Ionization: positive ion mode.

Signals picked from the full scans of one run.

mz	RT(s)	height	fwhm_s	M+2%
187.979	71	4.6e1	10	-
190.948	72	2.9e1	14	-
125.981	72	2.7e1	5	-
297.080	77	3.7e1	16	-
139.988	78	4.9e1	42	-
118.086	79	8.5e1	5	-
130.087	80	8.3e1	5	-
142.990	80	4.1e1	22	-
243.975	80	3.8e1	8	-
158.962	81	5.8e1	12	-
137.965	82	2.7e1	10	-
169.033	85	3.4e1	6	-
147.952	87	2.7e1	15	-
157.974	88	2.1e2	5	-
172.977	88	5.2e1	7	-
155.974	88	5.0e1	6	-
199.000	88	4.5e1	5	-
308.087	89	1.2e3	4	10
159.970	89	1.1e2	5	-
179.047	89	8.3e1	6	-
308.972	89	4.8e1	6	-
150.059	89	3.9e1	6	-
294.958	90	4.7e1	9	-
289.978	91	1.8e2	6	-
440.979	91	1.6e2	4	-
291.969	91	1.3e2	7	-
129.017	91	7.4e1	5	-
139.002	91	6.8e1	4	-
294.964	91	6.3e1	5	-
157.014	91	3.4e1	7	-
204.964	91	3.3e1	7	-
361.939	91	2.8e1	6	-
201.957	92	4.9e1	5	-
196.047	92	3.0e1	7	-
493.969	93	5.9e1	4	-
158.964	94	6.9e1	14	-
100.507	94	3.9e1	13	-
140.995	95	8.0e1	35	-
101.965	95	7.8e1	130	-
114.957	95	3.1e1	17	-
142.992	97	3.9e1	34	-
130.048	99	2.8e1	7	-
233.970	100	3.0e1	9	-
281.052	100	2.8e1	37	-
213.963	101	4.0e2	8	46
254.989	101	3.9e2	8	-
231.976	101	4.6e1	14	-
169.974	101	4.5e1	12	-
217.956	101	3.8e1	5	-
256.973	102	2.8e2	7	-
326.967	102	1.9e2	8	-
211.962	102	6.9e1	8	-
228.966	103	1.3e2	8	-
184.985	106	1.3e2	120	-
140.994	106	9.4e1	9	-
182.962	106	3.6e1	16	-
143.959	107	3.1e2	121	-
145.954	107	1.4e2	100	18
186.967	107	9.6e1	24	-
173.139	110	1.7e2	5	-
332.130	110	6.5e1	6	-
297.080	111	4.2e1	39	-
142.989	112	4.1e1	21	-
140.995	113	9.0e1	38	-
308.081	113	3.5e1	5	-
182.079	114	2.6e2	4	-
215.979	114	6.9e1	6	-
171.991	114	4.2e1	4	-
182.961	114	3.5e1	35	-
307.076	115	9.4e1	9	-
132.101	118	2.6e2	3	-
132.100	123	3.9e2	4	-
114.963	131	3.1e1	6	-
180.087	132	7.9e1	4	-
130.967	132	2.9e1	16	-
138.979	134	4.5e1	19	-
185.985	137	2.8e1	14	-
133.974	143	3.3e1	35	-
226.067	145	9.7e2	3	-
209.043	145	2.2e2	3	-
180.066	145	1.0e2	3	-
164.072	146	3.2e1	3	-
125.965	150	2.9e1	30	-
142.990	151	2.8e1	40	-
140.995	152	8.1e1	37	-
111.018	153	2.7e1	9	-
166.083	154	6.7e2	4	-
120.080	154	3.5e2	3	-
114.964	154	3.1e1	29	-
186.967	155	8.4e1	13	-
154.967	156	4.7e1	86	-
133.975	158	4.5e1	15	-
415.115	166	7.5e1	5	-
182.961	170	2.8e1	36	-
138.979	173	4.8e1	44	-
111.018	174	3.9e1	3	-
383.846	174	2.7e1	6	-
140.952	184	4.1e1	63	-
137.964	186	5.0e1	142	-
111.017	188	3.5e1	7	-
155.035	193	7.9e1	3	-
139.986	193	5.4e1	24	-
191.034	194	5.9e1	5	-
139.990	194	5.7e1	16	-
607.268	197	4.5e1	4	-
145.953	198	8.1e1	74	-
277.163	199	7.7e2	5	-
504.984	205	7.0e2	4	54
207.056	205	6.3e2	4	-
130.064	205	5.5e2	5	-
369.107	205	4.3e2	3	-
508.976	205	8.4e1	5	-
189.050	205	3.7e1	3	-
297.080	206	3.0e1	6	-
111.018	208	5.6e1	4	-
112.015	208	3.3e1	4	-
307.174	209	3.4e2	4	-
140.952	211	6.0e1	45	-
142.990	213	4.1e1	26	-
277.165	214	2.2e2	7	-
277.161	215	2.8e2	7	-
128.951	215	3.1e1	139	-
139.990	216	4.4e1	9	-
297.084	218	3.1e1	16	-
114.969	223	3.2e1	11	-
741.220	224	2.3e3	3	11
595.163	224	3.8e2	3	-
433.110	224	3.6e2	3	-
154.967	224	4.3e1	38	-
142.985	228	2.7e1	7	-
207.065	231	1.4e2	3	-
225.075	231	4.2e1	5	-
182.962	232	3.3e1	32	-
139.984	233	3.0e1	7	-
456.144	234	7.9e1	4	-
399.117	237	8.1e2	4	-
160.074	237	7.7e2	4	-
534.994	237	5.6e2	4	-
334.013	237	9.7e1	4	-
537.996	237	9.1e1	3	-
538.992	237	8.4e1	6	-
540.984	237	3.6e1	4	-
177.075	238	6.6e1	6	-
207.064	239	6.5e1	5	-
207.137	242	2.3e2	5	-
111.017	242	5.0e1	9	-
125.965	242	4.1e1	47	-
142.990	243	3.0e1	32	-
757.213	247	7.4e1	9	-
193.048	253	1.8e2	4	-
140.993	253	7.9e1	51	-
139.985	253	4.4e1	11	-
325.053	253	3.4e1	8	-
595.160	256	2.6e3	3	-
236.179	256	4.2e2	6	-
697.088	256	1.0e2	3	-
145.049	256	3.1e1	7	-
145.952	257	7.7e1	28	-
235.177	258	1.1e3	6	-
741.218	262	1.0e2	4	-
742.233	262	3.5e1	6	-
133.977	266	4.3e1	21	-
815.323	268	3.2e1	3	-
111.018	269	7.8e1	5	-
139.988	269	4.7e1	51	-
112.015	269	2.7e1	12	-
182.959	270	2.9e1	9	-
125.964	271	3.5e1	21	-
128.956	272	3.3e1	8	-
489.124	273	5.9e1	4	-
741.230	273	3.4e1	6	-
225.148	274	6.0e1	4	-
114.964	276	3.0e1	19	-
579.166	277	3.1e3	4	8
433.108	277	9.7e2	4	6
676.115	277	1.5e2	4	-
632.082	277	8.2e1	5	-
154.967	277	4.2e1	46	-
108.962	281	3.3e1	19	-
458.110	282	3.4e1	8	-
140.952	285	6.4e1	69	-
184.985	286	7.4e1	53	-
186.955	287	4.7e1	8	-
112.016	288	3.2e1	6	-
355.112	289	8.8e1	4	-
140.993	290	6.9e1	40	-
114.966	290	3.1e1	6	-
138.979	292	7.2e1	113	-
1077.165	295	1.9e3	3	-
737.083	295	1.7e3	4	47
647.120	295	9.6e2	4	-
340.075	295	8.0e2	5	-
1075.158	295	7.0e2	3	-
208.069	295	6.3e2	5	-
1080.165	295	4.7e2	3	-
735.080	295	4.3e2	3	-
341.080	295	4.2e2	4	-
394.038	295	4.2e2	4	-
353.014	295	3.2e2	5	-
175.038	295	3.0e2	5	-
